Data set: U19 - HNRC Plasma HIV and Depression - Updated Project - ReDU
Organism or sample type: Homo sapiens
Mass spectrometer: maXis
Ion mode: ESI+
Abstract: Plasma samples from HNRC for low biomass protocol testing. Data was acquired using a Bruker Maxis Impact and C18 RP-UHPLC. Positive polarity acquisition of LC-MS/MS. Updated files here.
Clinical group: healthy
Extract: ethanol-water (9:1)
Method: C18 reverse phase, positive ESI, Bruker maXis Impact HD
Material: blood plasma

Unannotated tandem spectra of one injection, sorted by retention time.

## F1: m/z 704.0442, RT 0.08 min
-----
84.0801/11
602.0272/10
603.0349/5
622.0194/4
644.0087/100
645.0151/17
646.0241/5
-----

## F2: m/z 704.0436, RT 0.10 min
-----
84.0813/4
582.0273/5
602.0258/9
644.0111/100
645.0197/13
685.9888/5
-----

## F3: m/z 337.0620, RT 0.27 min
-----
103.9829/5
104.1063/5
120.0022/4
132.0030/62
133.0081/4
134.0172/4
138.0526/7
146.0188/38
159.0139/3
160.0335/11
164.0313/5
174.0133/5
175.0451/23
175.1164/4
178.0074/24
189.0608/12
191.0759/4
203.0508/4
203.0773/35
204.0238/66
217.0550/10
221.0173/8
221.0509/9
221.0888/8
231.0555/4
233.0488/19
235.0676/6
247.0626/9
261.0434/15
279.0558/70
280.0565/7
280.0942/4
289.0584/5
293.0705/5
317.0556/4
337.0611/100
-----

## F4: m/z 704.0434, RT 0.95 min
-----
602.0279/13
644.0091/100
645.0135/28
685.9820/5
-----

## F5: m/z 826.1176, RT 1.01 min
-----
188.0707/33
189.0727/5
205.0970/13
206.1019/3
622.0292/100
623.0313/16
624.0405/4
-----

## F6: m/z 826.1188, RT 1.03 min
-----
188.0707/30
189.0734/5
205.0966/15
540.0066/3
622.0283/100
623.0287/16
-----

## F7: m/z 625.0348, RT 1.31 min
-----
393.9716/3
455.9863/3
475.9945/3
477.9893/5
540.0056/12
558.0165/4
622.0289/100
623.0320/19
-----

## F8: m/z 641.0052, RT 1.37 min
-----
534.8206/38
602.0232/100
-----

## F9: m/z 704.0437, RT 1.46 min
-----
82.9441/6
602.0211/16
643.9466/9
644.0112/100
645.0189/16
646.0117/6
-----

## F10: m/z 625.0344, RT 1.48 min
-----
393.9709/2
455.9878/2
475.9926/3
477.9890/5
540.0057/11
558.0175/4
622.0282/100
623.0313/19
-----

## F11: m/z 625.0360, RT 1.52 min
-----
393.9712/3
475.9934/3
477.9891/5
540.0057/12
558.0171/4
622.0283/100
623.0311/19
-----

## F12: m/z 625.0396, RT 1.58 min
-----
393.9714/3
455.9875/2
475.9934/3
477.9895/4
540.0059/12
558.0170/3
622.0284/100
623.0321/19
-----

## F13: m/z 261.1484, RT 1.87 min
-----
70.0663/11
86.0978/13
95.0616/7
110.0710/100
111.0729/8
115.0860/5
116.0713/6
122.0697/6
130.0978/12
131.0009/8
136.0860/19
138.0624/10
148.0874/8
149.0110/5
158.0948/12
164.1201/8
166.0614/18
175.1197/30
181.1097/18
192.0759/34
207.1258/11
209.1034/37
237.1391/8
-----

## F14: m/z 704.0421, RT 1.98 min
-----
602.0264/20
622.0277/6
644.0078/100
645.0173/24
646.0234/6
-----

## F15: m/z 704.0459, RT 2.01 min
-----
84.0811/6
602.0172/10
644.0078/100
645.0124/15
685.9796/6
-----

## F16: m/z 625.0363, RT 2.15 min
-----
393.9699/3
455.9862/2
475.9925/3
477.9897/5
540.0056/11
558.0166/4
622.0286/100
623.0314/18
-----

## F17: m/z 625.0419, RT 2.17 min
-----
393.9721/3
455.9878/2
475.9930/3
477.9900/5
540.0066/13
541.0103/2
558.0186/4
622.0291/100
623.0319/20
-----

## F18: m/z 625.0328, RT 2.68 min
-----
393.9698/3
455.9873/2
475.9922/3
477.9897/4
540.0055/12
558.0156/4
622.0283/100
623.0314/19
-----

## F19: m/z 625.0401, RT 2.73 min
-----
393.9715/3
455.9875/2
475.9943/2
477.9895/5
540.0064/12
558.0172/4
622.0287/100
623.0313/20
-----

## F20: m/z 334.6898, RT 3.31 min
-----
86.0972/34
90.0558/4
95.0616/5
110.0708/100
111.0720/7
120.0821/4
122.0740/4
138.0585/5
143.1160/5
152.0828/6
158.0882/5
159.0907/5
162.0670/5
166.0637/4
175.1178/5
178.1313/5
179.0917/9
187.0947/4
197.1017/4
206.1396/5
207.0889/5
208.0759/9
223.1543/11
224.1624/5
225.0989/25
234.1318/10
248.1152/12
251.1528/4
254.1103/4
260.1141/25
278.1233/30
290.1649/5
291.1635/4
296.1324/16
312.9123/5
-----

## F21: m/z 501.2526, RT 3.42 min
-----
70.0662/37
84.0433/22
86.0972/44
102.0545/55
104.0522/96
112.0872/27
113.0701/14
115.0833/11
116.0714/15
140.0736/11
155.0833/15
158.0929/21
167.0809/11
170.0614/34
175.1183/83
188.0729/100
197.1280/24
215.1393/87
216.1382/12
226.1217/22
229.1293/14
233.0937/67
243.1340/27
251.1143/19
259.1397/38
261.0917/33
269.1234/38
276.1668/34
326.1451/26
327.1303/12
389.2504/24
399.2300/23
422.2167/11
455.1865/17
456.1785/12
492.2566/16
-----

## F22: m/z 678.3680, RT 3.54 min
-----
72.0804/5
82.9445/5
86.0975/13
129.0982/5
155.1175/5
158.0926/6
173.1288/100
174.1286/9
175.1196/8
201.1250/35
215.1306/5
240.1394/5
258.1475/24
300.1573/5
304.1643/8
317.1804/5
327.1681/12
329.1855/6
339.2015/11
345.1728/8
398.2043/6
422.2436/5
430.2598/5
432.2154/6
440.2482/11
448.9596/5
458.2588/8
467.2788/6
501.3053/7
622.0313/8
625.3194/5
626.3448/6
642.3558/29
643.3621/22
644.3562/7
678.3644/5
-----

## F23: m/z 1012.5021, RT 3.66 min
-----
217.0819/4
234.1098/7
274.1060/4
361.1384/5
363.2028/6
400.1441/5
405.2509/9
418.1566/8
464.2138/8
482.2232/21
483.2283/6
492.2797/4
503.2447/8
513.2301/12
531.2403/22
532.2512/5
650.3167/10
651.3174/5
660.2993/10
660.3666/5
678.3112/13
679.3112/8
739.3615/6
747.3665/21
748.3674/8
761.3430/7
779.3555/13
780.3581/6
844.4207/95
845.4228/51
846.4263/12
893.3940/6
994.4508/9
995.4382/8
996.4279/4
1012.5066/100
-----

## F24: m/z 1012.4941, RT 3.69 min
-----
126.0561/3
167.1222/3
169.0971/7
195.1127/4
234.1090/3
256.0946/4
266.1486/5
317.1446/4
363.2040/4
400.1410/7
405.2511/7
418.1595/4
464.2130/9
482.2250/11
492.2839/4
503.2470/6
513.2336/5
531.2404/7
650.3187/9
652.3229/3
660.2997/6
660.3662/4
678.3171/8
679.3103/3
747.3636/14
748.3646/5
761.3541/3
779.3477/6
844.4203/88
845.4236/41
846.4304/16
893.3998/4
994.4551/4
995.4312/6
996.4462/3
1012.5090/100
-----

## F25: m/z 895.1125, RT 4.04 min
-----
84.0462/5
86.0974/14
101.0718/20
129.1010/12
136.0750/13
147.1139/8
157.1335/40
185.1280/42
196.1474/5
213.0847/7
214.1557/14
225.1229/12
237.1232/11
242.1480/24
313.1872/100
314.1883/15
315.1906/8
325.1842/9
326.1707/7
342.1310/11
343.1455/6
343.1961/8
411.1504/5
426.2707/20
427.2693/8
429.1626/6
454.2308/7
503.3242/8
509.3126/14
527.3203/20
644.2859/8
672.3763/10
752.3242/5
804.4241/10
810.3920/7
877.7586/7
-----

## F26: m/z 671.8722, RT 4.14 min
-----
70.0634/6
86.1004/3
101.0729/2
110.0704/4
120.0800/4
166.0605/8
223.1554/5
234.1237/5
243.1066/2
251.1511/23
252.1559/2
279.1336/100
280.1376/18
281.1417/4
283.1459/3
364.2345/34
365.2377/9
392.2237/4
400.1859/3
431.7497/6
432.2489/2
440.7429/3
477.3216/13
552.2953/2
553.3208/2
564.3549/6
588.2989/3
-----

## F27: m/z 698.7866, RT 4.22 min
-----
72.0813/4
87.0549/4
90.0539/4
103.0589/3
120.0804/85
121.0835/6
159.0773/7
177.0862/100
178.0904/6
207.1135/13
230.0786/8
235.1062/20
240.1350/17
241.0801/4
244.0927/5
267.1527/5
268.1301/10
306.1447/8
312.1218/4
324.1564/14
337.1499/9
344.1189/4
354.1781/5
382.1754/13
383.1701/4
473.1653/5
497.1965/19
498.2022/5
576.2004/4
577.2233/5
593.2304/4
594.2149/5
611.2430/6
612.2254/5
622.0295/7
644.0155/4
-----

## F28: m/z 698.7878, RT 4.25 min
-----
120.0807/100
136.0732/12
175.1195/6
177.0868/51
178.0931/7
207.1145/6
208.1153/6
230.0779/7
235.1023/7
240.1342/16
244.0938/20
249.1603/13
250.1598/7
307.1488/8
315.1125/5
317.1188/5
324.1547/8
337.1519/5
367.1914/5
382.1740/12
383.1650/7
430.1563/9
439.1324/7
480.1672/6
497.1932/13
498.3425/5
528.2284/5
594.2188/7
595.2084/6
612.2205/9
622.0381/5
644.0033/12
686.4193/9
-----

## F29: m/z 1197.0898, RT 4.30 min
-----
101.0699/12
157.1332/10
185.1282/15
214.1548/7
233.1482/14
242.1515/20
313.1881/100
314.1929/12
325.1860/17
343.1952/7
359.1592/10
398.2726/6
426.2729/24
431.2304/13
472.2404/10
490.2546/8
499.3245/6
509.3090/18
527.3201/40
528.3192/14
672.3738/30
673.3744/8
690.3828/11
691.3858/8
787.3998/7
804.4263/27
805.4307/14
945.4736/11
1009.4824/7
1080.5144/7
1081.0247/10
1081.5118/9
1105.0260/8
1131.0586/7
1131.5403/8
1197.0950/45
-----

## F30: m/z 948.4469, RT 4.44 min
-----
136.0763/8
147.1098/7
159.0893/11
160.0910/5
196.1099/6
242.1122/20
270.1085/6
316.1607/9
333.0628/27
333.1925/21
334.1939/5
434.2408/15
505.2825/27
547.2153/5
548.2040/11
561.2672/5
663.2252/9
691.3632/21
692.2805/5
692.3559/12
804.4374/8
805.4424/5
809.8727/10
818.3978/27
818.8896/100
819.3874/70
819.8913/34
820.3840/7
859.9117/9
860.4050/11
860.9125/5
861.4088/5
869.4198/9
869.9280/7
918.5363/7
948.4480/35
-----

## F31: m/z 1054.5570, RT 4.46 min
-----
169.1337/7
197.1281/10
198.1268/4
213.0897/7
269.1206/10
280.1265/6
326.1719/43
327.1790/6
333.0628/8
397.2470/13
409.2055/6
425.1937/9
425.2413/43
426.2502/6
434.2024/67
435.2063/24
494.2942/9
522.2885/26
523.2917/8
533.2693/7
534.2830/6
593.3733/10
594.3740/7
621.3615/72
622.3655/22
623.3638/8
644.0100/6
858.4387/20
859.4259/7
1037.5310/6
1054.5585/100
-----

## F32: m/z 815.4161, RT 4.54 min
-----
110.0710/46
175.1179/13
197.1015/6
207.0880/5
225.0972/18
278.1190/5
288.2082/6
292.1098/5
304.1030/12
312.1330/11
322.1136/24
340.1241/54
341.1267/10
399.1654/10
401.2870/6
409.1469/19
427.1588/40
428.1591/7
512.2479/6
522.2256/13
523.2332/7
540.2400/17
623.2728/8
641.2852/9
661.3701/9
705.8824/5
714.3895/13
714.8903/9
715.3995/5
715.8934/5
774.4462/5
806.4109/8
806.9150/13
807.4103/7
808.4249/7
815.4151/100
-----

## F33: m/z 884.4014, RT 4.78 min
-----
86.0945/7
130.0655/19
132.0833/6
145.0924/9
159.0926/94
160.0970/8
173.0928/8
188.0694/57
189.0730/8
205.0963/100
206.0980/11
230.1255/9
242.1137/19
258.1253/9
260.1439/9
270.1179/6
272.1729/7
279.1382/10
288.1318/18
306.1456/85
307.1481/22
359.1750/33
360.1677/6
371.2058/7
377.1802/16
378.1832/7
545.2601/12
548.1931/17
563.2678/16
663.2326/7
682.3269/6
731.8287/7
773.3666/8
832.3396/9
833.3320/6
874.9045/6
-----

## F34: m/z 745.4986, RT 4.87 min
-----
86.0979/10
157.1320/9
185.1287/53
185.1651/9
199.1794/5
213.1598/18
219.1115/5
227.1758/11
239.1737/9
256.1683/10
284.1969/100
285.1986/17
298.2130/20
326.2440/11
327.2458/9
355.2328/10
369.2506/12
369.2910/14
397.2819/60
398.2842/18
403.2351/7
423.2956/5
440.3260/9
468.3216/22
469.3244/7
482.3364/8
482.3687/8
502.3026/5
510.3654/23
511.3690/15
516.3185/6
581.4017/35
582.4044/14
615.3903/18
616.3912/6
728.4728/18
-----

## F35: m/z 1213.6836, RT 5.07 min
-----
86.0935/1
169.1332/5
197.1255/2
243.1310/1
310.2115/2
327.1358/1
367.2358/2
381.2142/5
395.2240/3
396.1925/1
439.2554/8
440.2552/2
492.2826/3
508.2843/2
510.2557/2
511.2690/2
526.3021/2
527.2929/1
563.3539/2
591.3531/9
592.3403/2
605.3281/1
623.3365/4
624.3491/2
625.3474/1
644.0149/1
704.4388/2
705.4449/1
819.4593/5
820.4727/4
1213.6831/100
-----

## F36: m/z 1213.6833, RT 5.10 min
-----
169.1330/6
310.2111/6
367.2351/4
381.2115/4
395.2350/8
439.2543/7
508.2763/5
510.2563/6
591.3537/12
592.3452/4
623.3499/5
644.0056/6
705.4575/4
819.4657/5
820.4606/7
1213.6813/100
-----

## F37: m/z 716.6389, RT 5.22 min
-----
84.0452/7
120.0803/43
155.0809/30
156.0871/5
177.1052/5
217.0821/5
221.1283/100
222.1306/11
231.0978/6
249.1239/11
250.1266/8
302.1493/7
318.1309/5
551.2251/5
617.7585/5
625.7667/5
633.5934/11
633.9315/17
634.2682/7
634.9249/5
636.9814/5
-----

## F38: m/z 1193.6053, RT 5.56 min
-----
242.1502/8
248.1265/15
270.1449/12
398.2034/8
399.2181/5
416.1454/6
416.2146/100
417.2154/20
472.2355/7
526.2680/5
544.2695/5
668.3295/4
702.3480/9
815.4254/7
944.4638/6
945.5026/9
946.5038/6
-----

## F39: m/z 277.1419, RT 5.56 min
-----
84.9611/4
173.0506/14
201.0471/100
202.0508/9
219.0555/42
220.0591/8
277.1393/5
-----

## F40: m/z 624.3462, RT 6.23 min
-----
393.9720/3
455.9873/2
475.9949/2
477.9896/5
540.0065/11
558.0165/4
622.0289/100
-----
